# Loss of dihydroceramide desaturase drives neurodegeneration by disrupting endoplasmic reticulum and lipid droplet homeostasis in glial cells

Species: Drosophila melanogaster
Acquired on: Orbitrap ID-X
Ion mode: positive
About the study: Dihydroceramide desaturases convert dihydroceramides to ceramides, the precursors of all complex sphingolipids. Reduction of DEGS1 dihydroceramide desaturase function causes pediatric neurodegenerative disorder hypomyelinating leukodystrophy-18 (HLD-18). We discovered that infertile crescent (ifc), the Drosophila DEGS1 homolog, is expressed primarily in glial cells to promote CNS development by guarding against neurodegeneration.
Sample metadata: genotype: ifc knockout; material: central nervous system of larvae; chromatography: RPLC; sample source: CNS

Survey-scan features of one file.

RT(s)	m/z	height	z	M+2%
11	203.081	4.2e4	-	-
15	732.554	2.1e5	1	11
15	760.585	1.6e5	1	-
15	730.539	1.2e5	1	-
15	786.601	1.0e5	1	-
15	718.539	8.3e4	1	-
15	531.408	7.0e4	1	-
15	744.555	6.4e4	1	-
15	716.524	4.7e4	1	-
15	214.918	4.1e4	-	-
15	784.586	3.6e4	1	-
15	446.840	3.2e4	-	-
15	642.740	3.1e4	-	-
15	576.467	3.1e4	-	-
15	210.134	1.0e5	-	-
15	274.976	8.8e4	-	-
15	232.929	8.8e4	-	-
15	462.845	7.8e4	-	-
15	638.809	7.1e4	-	-
15	814.773	5.2e4	-	-
15	264.899	3.9e4	-	-
15	434.855	3.1e4	-	-
15	676.756	3.0e4	-	-
16	440.863	1.6e5	-	-
16	434.846	1.6e5	-	-
16	610.810	1.5e5	-	-
16	242.917	1.4e5	-	-
16	616.827	1.2e5	-	-
16	786.774	1.1e5	-	-
16	764.792	1.0e5	-	-
16	268.104	9.8e4	-	-
16	946.772	9.6e4	-	-
16	456.828	8.4e4	-	-
16	792.791	8.0e4	-	-
16	632.792	8.0e4	-	-
16	808.756	6.6e4	-	-
16	968.754	6.3e4	-	-
16	304.888	6.3e4	-	-
16	1122.736	5.6e4	-	-
16	1144.718	5.2e4	-	-
